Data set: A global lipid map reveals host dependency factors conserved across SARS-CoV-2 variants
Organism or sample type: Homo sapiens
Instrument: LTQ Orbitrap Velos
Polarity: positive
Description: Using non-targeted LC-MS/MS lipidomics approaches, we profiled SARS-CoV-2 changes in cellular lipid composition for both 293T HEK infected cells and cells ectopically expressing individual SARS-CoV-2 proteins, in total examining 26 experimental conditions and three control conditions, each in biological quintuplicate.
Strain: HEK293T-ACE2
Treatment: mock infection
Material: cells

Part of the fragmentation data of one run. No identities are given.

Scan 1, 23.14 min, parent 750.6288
183.9868 (100); 185.0039 (26); 185.9959 (10)

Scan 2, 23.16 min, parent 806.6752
364.2352 (20); 390.3156 (6); 392.2703 (100); 415.3096 (62); 418.4112 (4); 420.3041 (6); 421.3470 (10); 422.4058 (7); 443.3483 (15); 665.7374 (18); 788.6126 (18)

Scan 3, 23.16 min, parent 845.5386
184.0173 (12); 268.1658 (12); 398.2852 (7); 652.7653 (7); 660.6483 (31); 662.8337 (7); 703.6765 (15); 704.5831 (15); 761.7755 (6); 785.6264 (100); 786.6433 (36); 787.7730 (10); 801.5403 (17); 802.4807 (42)

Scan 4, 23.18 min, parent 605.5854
265.3195 (7); 299.2729 (81); 300.2633 (5); 341.3925 (9); 346.3293 (69); 569.7438 (6); 570.6111 (100); 588.4498 (98)

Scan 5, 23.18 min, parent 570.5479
121.0383 (4); 123.1348 (5); 135.0002 (13); 137.0571 (5); 149.0877 (7); 207.2178 (5); 225.1783 (55); 254.2846 (30); 272.2872 (100); 299.2472 (28); 328.3279 (17); 371.2022 (5); 496.5779 (7)

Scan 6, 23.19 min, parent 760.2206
149.0453 (66); 184.0740 (79); 221.0851 (33); 239.0959 (34); 281.0522 (39); 299.0628 (100); 300.0634 (38); 301.0607 (46); 355.0715 (40); 357.0694 (34); 359.0300 (52); 361.0276 (45); 415.0382 (35); 417.0362 (51)

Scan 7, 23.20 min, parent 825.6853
184.0125 (100); 683.7357 (12); 684.6629 (99); 765.7603 (4); 766.6211 (20); 807.6835 (19)

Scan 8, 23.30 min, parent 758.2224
149.0455 (56); 167.0562 (25); 221.0853 (32); 225.0439 (33); 239.0960 (29); 281.0522 (42); 285.0110 (15); 299.0630 (100); 341.0190 (29); 344.9778 (22); 355.0714 (40); 359.0298 (79); 415.0383 (50); 429.0907 (13)

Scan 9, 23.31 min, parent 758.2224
221.0837 (4); 281.0513 (100); 341.0175 (16); 355.0718 (17); 390.2934 (9); 391.3277 (7); 415.0123 (7); 429.0987 (54); 503.0546 (85); 616.6639 (12); 739.6199 (4)

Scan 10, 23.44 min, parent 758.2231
149.0453 (56); 167.0561 (20); 221.0851 (33); 225.0437 (32); 239.0959 (26); 281.0519 (46); 285.0106 (15); 299.0627 (100); 341.0189 (29); 344.9773 (17); 355.0710 (39); 359.0296 (75); 415.0381 (44); 429.0896 (13)

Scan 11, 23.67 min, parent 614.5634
100.1335 (40); 131.1345 (43); 133.0864 (86); 200.8501 (39); 294.1891 (42); 301.0611 (60); 319.2256 (42); 319.9566 (42); 357.0726 (100); 392.3366 (46); 397.2722 (46); 419.3359 (47); 479.3788 (41); 546.6537 (50)

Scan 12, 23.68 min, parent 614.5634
313.2169 (22); 314.3124 (26); 315.3509 (30); 339.3870 (13); 340.3315 (21); 341.3411 (20); 356.9986 (33); 358.0877 (22); 359.0617 (35); 415.3008 (75); 579.0385 (19); 579.6524 (90); 596.5583 (43); 597.5754 (100)

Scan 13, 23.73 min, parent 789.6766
184.0078 (100); 184.9953 (28); 186.0458 (8); 771.6785 (19)

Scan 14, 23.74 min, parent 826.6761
184.0184 (100); 685.6627 (70); 767.6477 (9); 796.4511 (13); 808.8164 (4)

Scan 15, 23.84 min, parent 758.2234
149.0454 (62); 167.0560 (25); 221.0850 (31); 225.0435 (32); 239.0959 (27); 281.0519 (47); 285.0107 (18); 299.0629 (100); 341.0184 (29); 344.9776 (18); 355.0712 (44); 359.0301 (78); 415.0379 (54); 429.0914 (14)

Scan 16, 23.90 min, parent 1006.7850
282.2814 (100); 304.2580 (32); 341.3995 (13); 402.3482 (14); 403.1949 (15); 404.2126 (26); 627.6392 (22); 669.6044 (28); 724.5336 (20); 725.4443 (82); 909.2997 (19); 946.8687 (23); 948.3530 (18); 988.6694 (25)

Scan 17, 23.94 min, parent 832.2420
149.0454 (33); 167.0562 (15); 184.0742 (68); 221.0853 (36); 225.0439 (24); 239.0960 (32); 281.0522 (24); 285.0110 (27); 299.0630 (59); 341.0191 (13); 344.9781 (12); 355.0714 (100); 359.0300 (34); 415.0384 (25)

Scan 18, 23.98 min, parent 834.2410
149.0455 (47); 167.0562 (23); 184.0743 (68); 221.0852 (38); 225.0442 (31); 239.0961 (40); 285.0111 (29); 299.0631 (64); 300.0636 (24); 301.0609 (29); 355.0716 (100); 356.0721 (46); 357.0695 (55); 359.0302 (30)

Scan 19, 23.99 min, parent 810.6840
184.0741 (100); 185.0770 (9); 262.2526 (17); 264.2676 (11); 293.1019 (6); 599.7532 (6); 607.6172 (6); 627.5849 (16); 628.3160 (5); 652.9873 (6); 669.6140 (16); 684.7316 (6); 779.4359 (5); 785.4124 (6)

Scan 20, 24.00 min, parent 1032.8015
308.3386 (100); 406.2961 (43); 417.4348 (24); 428.3026 (32); 430.3743 (30); 484.4957 (19); 605.4891 (18); 606.7313 (27); 625.6136 (33); 627.5402 (89); 723.5814 (33); 725.5513 (26); 935.0518 (29); 999.9110 (22)

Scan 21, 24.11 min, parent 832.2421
149.0453 (33); 167.0562 (12); 184.0740 (100); 221.0851 (34); 225.0438 (23); 239.0958 (29); 281.0520 (23); 285.0104 (24); 299.0629 (55); 341.0181 (13); 344.9771 (11); 355.0711 (95); 359.0296 (31); 415.0379 (23)

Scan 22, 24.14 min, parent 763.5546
184.0234 (45); 185.0726 (31); 281.0917 (38); 281.9593 (21); 282.9815 (24); 431.0532 (22); 505.1746 (34); 506.1570 (57); 507.2245 (46); 508.1461 (25); 578.4497 (21); 622.6085 (100); 641.1736 (19); 649.6160 (23)

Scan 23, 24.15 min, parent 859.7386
184.0512 (100); 386.3542 (18); 535.6706 (12); 601.4811 (67); 615.4998 (12); 638.6764 (12); 671.7898 (13); 693.6649 (26); 711.5453 (17); 774.5978 (19); 801.6083 (59); 823.7817 (16); 830.0897 (27); 832.4669 (32)

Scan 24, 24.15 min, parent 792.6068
90.9319 (4); 125.0003 (5); 136.0768 (5); 175.8311 (4); 184.0742 (51); 185.0788 (20); 186.0779 (11); 250.2543 (14); 262.2545 (100); 264.2692 (24); 280.2659 (11); 443.3152 (5); 596.4518 (4); 614.6225 (9)

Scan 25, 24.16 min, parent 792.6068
184.0488 (14); 185.1203 (4); 262.2034 (36); 262.8583 (4); 493.5067 (11); 600.7589 (5); 606.9081 (4); 607.6193 (18); 612.5844 (100); 614.6680 (14); 630.7041 (29); 651.6437 (9); 667.6688 (5)

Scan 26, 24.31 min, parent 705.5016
453.2025 (13); 579.2819 (87); 579.9178 (100)

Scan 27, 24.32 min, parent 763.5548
184.0020 (67); 281.1109 (25); 282.2869 (33); 283.1556 (69); 284.0488 (17); 431.0622 (31); 432.2543 (40); 505.2722 (38); 506.1750 (49); 507.1460 (27); 508.1965 (38); 622.7477 (100); 665.6530 (23); 745.7686 (20)

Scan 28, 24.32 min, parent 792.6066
184.0703 (18); 262.2620 (33); 264.2817 (20); 493.4282 (24); 606.6495 (18); 607.6357 (100); 612.8533 (39); 630.7596 (28); 651.6965 (54); 667.7111 (15); 668.7724 (39); 705.5670 (19); 734.5557 (36); 749.7503 (17)

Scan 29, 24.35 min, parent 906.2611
149.0454 (40); 167.0561 (17); 221.0852 (48); 225.0438 (45); 239.0959 (44); 281.0522 (23); 285.0108 (28); 299.0628 (57); 341.0189 (32); 355.0712 (100); 359.0297 (91); 415.0382 (20); 418.9969 (11); 429.0903 (34)

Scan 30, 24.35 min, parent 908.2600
149.0454 (71); 167.0563 (31); 221.0852 (63); 225.0439 (59); 239.0961 (60); 285.0110 (34); 299.0630 (67); 341.0191 (34); 355.0714 (100); 356.0723 (47); 357.0695 (58); 359.0300 (91); 360.0306 (44); 361.0278 (55)

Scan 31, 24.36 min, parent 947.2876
479.3712 (10); 625.5801 (54); 645.8828 (25); 682.0412 (27); 695.5015 (6); 811.6623 (55); 841.8392 (22); 870.2198 (100); 877.9865 (34); 887.6953 (15); 889.8048 (10); 908.6984 (34); 929.1750 (17)

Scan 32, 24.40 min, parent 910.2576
149.0454 (69); 184.0744 (42); 221.0851 (63); 225.0440 (61); 239.0959 (64); 285.0112 (34); 299.0625 (55); 301.0607 (46); 355.0713 (56); 356.0722 (63); 357.0692 (100); 359.0303 (61); 360.0305 (50); 361.0280 (97)

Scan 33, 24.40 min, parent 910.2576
281.0998 (13); 341.0527 (19); 342.0286 (23); 343.0193 (25); 355.0536 (22); 356.0826 (25); 357.0676 (54); 358.0835 (12); 359.1422 (13); 429.0958 (45); 430.1253 (50); 431.0939 (100); 432.0828 (42); 433.1437 (30)

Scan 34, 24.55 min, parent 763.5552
184.0240 (100); 282.1036 (69); 283.1164 (44); 284.1079 (50); 343.0423 (32); 357.2782 (35); 418.0564 (37); 431.9536 (49); 506.0474 (100); 507.3262 (90); 537.3563 (43); 578.5860 (81); 624.8832 (41); 638.7390 (55)

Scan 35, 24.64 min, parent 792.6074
184.0468 (100); 185.0550 (14); 186.0586 (7); 310.1894 (7); 421.1616 (13); 551.2734 (7); 606.7885 (13); 607.6228 (35); 630.6572 (12); 651.5659 (43); 705.4906 (57); 774.5980 (10); 783.9201 (10); 792.6014 (18)

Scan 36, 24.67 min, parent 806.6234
184.0810 (8); 568.4262 (6); 622.5322 (9); 626.5153 (8); 632.6797 (11); 633.7005 (9); 644.7351 (10); 663.8030 (31); 664.9512 (16); 665.6757 (100); 681.6911 (17); 682.6882 (11); 748.6879 (8); 789.4886 (12)

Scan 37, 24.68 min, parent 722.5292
329.3096 (13); 359.2515 (15); 364.3142 (24); 405.0630 (12); 557.3152 (12); 580.3976 (13); 581.3372 (32); 582.3815 (55); 594.9118 (46); 595.6157 (43); 596.4634 (100); 662.5663 (27); 704.4542 (29); 705.5228 (71)

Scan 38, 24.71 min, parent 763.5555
184.0667 (75); 193.2402 (56); 267.0151 (42); 283.0813 (100); 284.1824 (26); 284.9999 (25); 344.1160 (60); 430.0975 (35); 431.0463 (51); 503.5396 (32); 506.1164 (51); 507.2172 (23); 510.3453 (49); 745.2822 (51)

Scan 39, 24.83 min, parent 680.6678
187.1700 (9); 271.2823 (12); 301.1379 (13); 375.0470 (10); 477.3532 (10); 533.5109 (17); 604.6158 (23); 618.7191 (9); 622.6474 (24); 624.5676 (13); 644.7366 (25); 651.7809 (11); 662.7938 (100); 663.6473 (22)

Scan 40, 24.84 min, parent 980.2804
149.0454 (59); 167.0565 (26); 221.0854 (55); 225.0440 (54); 239.0959 (49); 281.0522 (40); 285.0110 (33); 299.0630 (100); 341.0194 (35); 344.9773 (17); 355.0714 (70); 359.0298 (87); 415.0384 (40); 429.0907 (22)

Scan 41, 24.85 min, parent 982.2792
149.0454 (79); 167.0562 (30); 221.0850 (66); 225.0440 (72); 239.0960 (62); 281.0526 (35); 299.0627 (100); 300.0628 (33); 355.0713 (74); 356.0719 (30); 359.0291 (89); 360.0298 (35); 361.0280 (38); 415.0396 (36)

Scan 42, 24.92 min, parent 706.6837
184.0737 (6); 327.0793 (13); 328.0828 (11); 453.2209 (27); 454.2238 (45); 579.3614 (26); 580.3649 (100)

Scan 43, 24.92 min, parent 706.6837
453.2012 (7); 454.2112 (11); 579.4024 (30); 580.3871 (100)

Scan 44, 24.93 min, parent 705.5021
327.0798 (4); 453.2209 (21); 579.3622 (65); 705.5033 (100)

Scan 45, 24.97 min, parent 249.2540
118.1230 (40); 132.1388 (100)

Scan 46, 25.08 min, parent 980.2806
248.9670 (6); 265.0533 (6); 266.9830 (13); 280.9999 (65); 324.9881 (9); 341.0381 (30); 355.1136 (37); 369.1818 (8); 415.0440 (5); 429.0522 (100); 429.6910 (5); 502.1917 (7); 503.0482 (80); 963.0365 (5)

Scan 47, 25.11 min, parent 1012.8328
332.2462 (45); 384.3778 (80); 402.2108 (45); 407.1266 (37); 412.4052 (81); 430.2576 (61); 463.2142 (37); 667.5917 (37); 731.7065 (100); 772.4564 (60); 845.6001 (34); 885.7423 (92); 936.0613 (56); 953.7291 (45)

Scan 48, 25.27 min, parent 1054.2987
149.0455 (55); 167.0563 (25); 221.0855 (54); 225.0439 (53); 239.0961 (55); 281.0523 (34); 285.0114 (33); 299.0631 (96); 341.0191 (28); 344.9782 (17); 355.0714 (100); 359.0298 (67); 415.0379 (35); 429.0894 (14)

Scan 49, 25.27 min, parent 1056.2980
149.0455 (87); 167.0560 (37); 221.0852 (71); 225.0440 (70); 239.0960 (71); 281.0516 (44); 285.0104 (38); 299.0629 (100); 300.0633 (32); 355.0713 (98); 356.0723 (41); 357.0689 (44); 359.0298 (78); 360.0296 (33)

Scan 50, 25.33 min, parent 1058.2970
269.0761 (21); 281.0320 (45); 282.1333 (19); 282.9700 (50); 342.9774 (34); 355.0150 (84); 356.1435 (65); 357.0634 (100); 358.1337 (26); 359.0620 (21); 429.0349 (31); 430.0920 (25); 431.1774 (51); 505.1072 (41)

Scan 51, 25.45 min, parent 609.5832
268.2665 (23); 269.2563 (13); 339.3137 (11); 340.3728 (5); 341.3593 (4); 355.0096 (24); 590.6804 (20); 591.6231 (100)

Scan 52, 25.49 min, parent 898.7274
183.9528 (49); 660.6905 (29); 678.5214 (8); 822.0358 (17); 822.6848 (100); 839.5059 (6); 840.6830 (50)

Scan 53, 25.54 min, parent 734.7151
184.0498 (100); 348.2578 (8); 417.3581 (8); 429.2864 (9); 441.1945 (8); 566.3598 (15); 593.6216 (10); 594.3846 (28); 616.6190 (8); 658.6725 (10); 676.5905 (26); 698.8550 (11); 716.5389 (35); 717.6200 (88)

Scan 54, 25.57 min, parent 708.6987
189.0890 (24); 273.1683 (22); 326.1835 (35); 362.2551 (24); 470.9331 (21); 515.3539 (21); 582.2650 (83); 628.6125 (18); 632.6873 (100); 650.0630 (23); 650.6758 (97); 672.6079 (31); 690.6240 (42); 691.4838 (58)

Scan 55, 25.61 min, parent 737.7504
185.1102 (28); 271.1955 (22); 313.3239 (42); 451.6848 (19); 520.6552 (55); 570.5216 (19); 605.6624 (29); 633.6141 (19); 645.7147 (42); 647.8779 (24); 655.3700 (16); 670.8566 (16); 702.6195 (100); 719.7028 (62)

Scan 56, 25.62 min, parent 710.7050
264.2773 (36); 339.1904 (59); 411.3301 (80); 490.9562 (39); 504.4880 (48); 543.5883 (98); 544.5311 (36); 549.5571 (34); 563.3116 (40); 577.4955 (100); 590.5756 (53); 652.0836 (55); 668.6145 (34); 693.3418 (62)

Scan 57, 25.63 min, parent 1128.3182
149.0456 (75); 167.0560 (41); 221.0851 (68); 225.0436 (81); 239.0957 (68); 281.0520 (38); 285.0108 (54); 299.0627 (100); 300.0631 (40); 341.0201 (29); 355.0710 (100); 356.0719 (50); 359.0298 (96); 360.0309 (44)

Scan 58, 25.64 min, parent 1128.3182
149.0455 (54); 167.0563 (23); 221.0854 (61); 225.0441 (65); 239.0960 (55); 281.0523 (33); 285.0112 (40); 299.0631 (94); 341.0193 (26); 344.9783 (15); 355.0713 (100); 359.0303 (80); 415.0380 (26); 429.0903 (15)

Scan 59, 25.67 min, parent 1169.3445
531.4412 (47); 538.8276 (7); 606.5856 (24); 837.6682 (28); 846.2773 (30); 947.5746 (9); 1030.0022 (22); 1111.9316 (18); 1152.9971 (100)

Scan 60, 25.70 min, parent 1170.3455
476.5143 (45); 481.5631 (18); 542.5282 (37); 586.4387 (12); 714.5394 (28); 919.6207 (11); 1048.0446 (37); 1111.9409 (100); 1113.9491 (45); 1129.6920 (21); 1141.7148 (66); 1154.0205 (47); 1154.8704 (40); 1163.7000 (31)

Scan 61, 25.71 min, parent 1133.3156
280.9650 (33); 281.9894 (33); 343.0779 (36); 355.0460 (53); 356.1160 (39); 357.0905 (52); 358.0688 (46); 359.1516 (23); 429.1250 (44); 430.1141 (68); 431.1371 (100); 432.1186 (57); 433.1657 (28); 506.1109 (23)

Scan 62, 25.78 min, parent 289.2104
135.0781 (8); 139.0212 (14); 147.1733 (25); 171.1750 (8); 175.0099 (13); 189.1907 (7); 197.1089 (8); 205.2206 (13); 227.2390 (14); 228.0626 (12); 231.1038 (10); 243.1983 (11); 271.1067 (100); 272.0309 (11)

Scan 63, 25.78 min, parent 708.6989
184.2018 (13); 301.0708 (15); 421.4635 (16); 578.6082 (12); 581.2746 (27); 582.3874 (96); 595.6125 (29); 596.2970 (98); 650.6754 (28); 660.5358 (12); 672.8276 (12); 673.5999 (15); 690.6249 (76); 691.5842 (100)

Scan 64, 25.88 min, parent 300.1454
88.0437 (11); 111.1217 (15); 112.9401 (7); 137.1050 (16); 189.1747 (7); 212.2631 (8); 220.1369 (16); 246.9344 (16); 258.1381 (10); 265.3230 (14); 271.1300 (16); 272.3029 (13); 282.2373 (49); 283.3083 (100)

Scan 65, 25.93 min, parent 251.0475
87.1125 (12); 118.0881 (19); 119.1101 (20); 119.9624 (20); 132.1403 (96); 133.1274 (100); 134.1276 (16); 137.0347 (32); 173.1082 (13); 174.9936 (12); 195.1036 (22); 209.2170 (49); 215.1782 (21); 233.2069 (90)

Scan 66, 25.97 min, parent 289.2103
106.0691 (16); 111.0860 (18); 131.1303 (15); 145.0833 (15); 156.0202 (13); 187.0507 (16); 214.7582 (15); 219.2054 (12); 233.0789 (30); 253.2039 (30); 253.9807 (12); 261.2847 (13); 271.2780 (100); 272.3018 (13)

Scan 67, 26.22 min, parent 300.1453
128.1266 (16); 156.1626 (11); 162.1874 (5); 199.2166 (9); 211.2182 (9); 227.1958 (11); 239.2887 (6); 240.1269 (11); 241.9350 (6); 243.7835 (7); 254.0540 (16); 258.2324 (10); 281.6869 (14); 283.2174 (100)

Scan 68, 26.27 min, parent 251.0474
99.1311 (10); 117.0891 (11); 118.0328 (21); 120.1543 (5); 133.1578 (83); 148.9986 (5); 153.1814 (8); 154.9477 (4); 191.2043 (10); 205.0627 (21); 209.8285 (5); 215.2195 (13); 233.0634 (100); 234.2584 (23)

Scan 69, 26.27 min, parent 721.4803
343.0569 (31); 469.1976 (81); 595.3396 (100); 721.4803 (59)

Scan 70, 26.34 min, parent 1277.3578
281.0654 (19); 281.9559 (14); 340.9377 (22); 342.0518 (13); 343.2190 (10); 354.9332 (100); 356.1411 (44); 429.1212 (63); 430.1013 (42); 431.0027 (20); 503.0763 (32); 504.0475 (15); 505.0671 (21); 1244.5894 (15)

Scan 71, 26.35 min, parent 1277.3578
266.9696 (11); 281.0015 (40); 281.9698 (22); 325.0101 (17); 340.9729 (49); 341.9396 (21); 355.0185 (92); 356.0222 (48); 369.1741 (8); 415.0898 (8); 428.9938 (100); 430.0469 (55); 502.9843 (40); 504.1091 (21)

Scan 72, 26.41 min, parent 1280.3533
269.8562 (20); 281.1451 (30); 282.1300 (32); 326.0275 (25); 342.0942 (29); 343.0053 (30); 355.1386 (100); 357.1171 (35); 415.1339 (39); 429.0463 (37); 430.1155 (21); 431.1077 (75); 503.1705 (45); 504.1445 (25)

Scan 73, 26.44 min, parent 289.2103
145.1560 (12); 157.1997 (13); 171.1052 (16); 173.2043 (19); 181.1787 (22); 197.1203 (25); 211.2155 (33); 228.8323 (19); 247.1756 (27); 251.2834 (22); 262.1685 (15); 271.1603 (100); 272.3017 (11); 283.9448 (12)

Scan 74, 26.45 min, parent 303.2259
102.1116 (18); 147.1489 (7); 150.1767 (7); 189.2026 (9); 193.0958 (18); 211.2108 (9); 225.2094 (8); 227.2310 (6); 239.2355 (8); 251.2038 (5); 267.1687 (7); 285.2502 (100); 286.2821 (21); 287.0727 (8)

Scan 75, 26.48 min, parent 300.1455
99.0710 (5); 139.9982 (5); 162.1859 (12); 165.0205 (4); 171.0363 (4); 213.2169 (7); 216.1149 (11); 233.2662 (6); 240.2013 (17); 243.2999 (5); 265.3338 (5); 268.2794 (6); 282.3127 (48); 283.3542 (100)

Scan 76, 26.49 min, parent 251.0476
122.8856 (10); 132.1331 (55); 133.1596 (100); 134.1640 (51); 141.1138 (11); 150.0457 (10); 153.1794 (11); 173.9793 (14); 193.0761 (27); 208.1285 (13); 209.0660 (19); 210.0793 (10); 215.2261 (17); 233.2578 (72)

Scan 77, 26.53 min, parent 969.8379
293.2021 (6); 311.2332 (10); 595.6271 (10); 596.4824 (14); 621.5877 (12); 622.5697 (17); 623.5140 (67); 624.5555 (100); 626.7238 (7); 648.5620 (10); 685.6292 (65); 697.6882 (6); 698.6501 (16); 952.8378 (72)

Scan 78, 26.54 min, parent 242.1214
59.0291 (19); 109.1347 (18); 140.0781 (22); 144.1176 (16); 178.2174 (22); 182.1601 (30); 183.1714 (15); 196.2173 (71); 199.1440 (11); 200.2271 (9); 206.2632 (33); 207.0923 (21); 224.2710 (81); 225.2758 (100)

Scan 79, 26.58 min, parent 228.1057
88.1140 (4); 119.0873 (5); 149.1065 (5); 168.1774 (38); 172.2096 (5); 181.1725 (4); 182.1744 (20); 184.1566 (11); 186.9547 (100); 193.0718 (16); 200.1906 (9); 209.1927 (5); 210.1906 (52); 211.1029 (51)

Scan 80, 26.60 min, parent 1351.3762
280.9814 (13); 324.9907 (14); 340.9025 (41); 342.0149 (11); 343.0457 (14); 355.0413 (70); 356.0057 (22); 356.9819 (10); 429.0029 (100); 430.1169 (21); 431.0165 (27); 503.0453 (16); 504.0648 (10); 505.0432 (28)

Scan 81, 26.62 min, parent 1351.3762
281.0852 (9); 281.9981 (9); 324.9616 (10); 326.1898 (10); 327.0013 (9); 341.0234 (46); 342.0395 (19); 355.0475 (58); 356.0779 (23); 429.1080 (100); 430.1675 (43); 503.1813 (25); 504.2517 (15); 650.7726 (6)

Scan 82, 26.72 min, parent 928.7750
228.1866 (13); 316.2229 (10); 589.1351 (13); 646.6201 (16); 664.5881 (20); 763.7372 (18); 794.7227 (10); 813.9960 (15); 856.0560 (18); 880.7647 (16); 892.7375 (23); 910.7335 (23); 911.8458 (60); 928.7820 (100)

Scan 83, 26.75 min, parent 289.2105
106.9808 (8); 125.1008 (9); 143.1298 (39); 145.1275 (20); 165.0790 (18); 197.0045 (7); 217.2244 (6); 227.2325 (29); 244.2202 (9); 253.2903 (29); 254.2268 (17); 261.2849 (13); 271.1512 (100); 272.1443 (41)

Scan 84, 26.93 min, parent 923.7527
474.3195 (30); 548.4495 (32); 575.7225 (19); 576.4075 (20); 595.5018 (48); 596.4342 (31); 651.6024 (21); 710.5622 (33); 835.3538 (20); 865.7757 (29); 880.8308 (33); 888.7047 (24); 906.7741 (61); 923.7506 (100)

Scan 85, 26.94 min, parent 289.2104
89.0335 (8); 117.0961 (12); 138.9800 (16); 163.2097 (7); 175.1124 (62); 205.1562 (7); 215.1909 (4); 226.9378 (26); 229.2446 (40); 233.0756 (28); 245.2348 (26); 257.3168 (8); 271.2621 (100); 272.3394 (43)

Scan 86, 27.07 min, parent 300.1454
119.0818 (6); 230.1384 (5); 239.1037 (4); 240.2072 (34); 254.1158 (19); 256.1289 (5); 264.2174 (9); 265.2079 (11); 272.1629 (7); 281.2790 (11); 282.3162 (39); 283.2785 (100)

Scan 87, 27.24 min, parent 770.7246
469.4177 (37); 497.3575 (100); 525.5577 (6); 551.5176 (14); 579.6497 (18); 629.4830 (7); 751.7818 (4); 752.9368 (9); 753.6917 (15)

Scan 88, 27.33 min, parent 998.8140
311.2443 (4); 339.3194 (6); 625.5621 (10); 649.5781 (11); 651.5725 (32); 652.5880 (35); 653.5801 (100); 655.4902 (6); 677.5909 (4); 699.5567 (14); 725.6497 (5); 981.7723 (58)

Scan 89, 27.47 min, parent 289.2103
95.1112 (5); 107.1020 (7); 139.1133 (4); 161.0565 (7); 197.2322 (9); 211.1129 (6); 229.1310 (16); 231.1443 (7); 235.2311 (5); 246.2707 (7); 251.0067 (5); 253.2331 (10); 271.2812 (100); 272.1651 (27)

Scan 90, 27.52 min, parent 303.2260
109.1099 (76); 133.0980 (24); 137.1764 (18); 159.0680 (66); 191.1309 (24); 193.1848 (31); 207.1189 (23); 225.0499 (32); 233.2151 (30); 242.9702 (61); 273.1837 (32); 285.1325 (100); 286.0658 (70); 287.0831 (29)

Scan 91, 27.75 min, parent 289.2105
106.0959 (12); 140.0673 (12); 157.0779 (14); 175.1703 (17); 215.1212 (19); 229.0592 (85); 230.1794 (6); 243.1576 (48); 246.2002 (5); 247.2840 (100); 272.2753 (31)
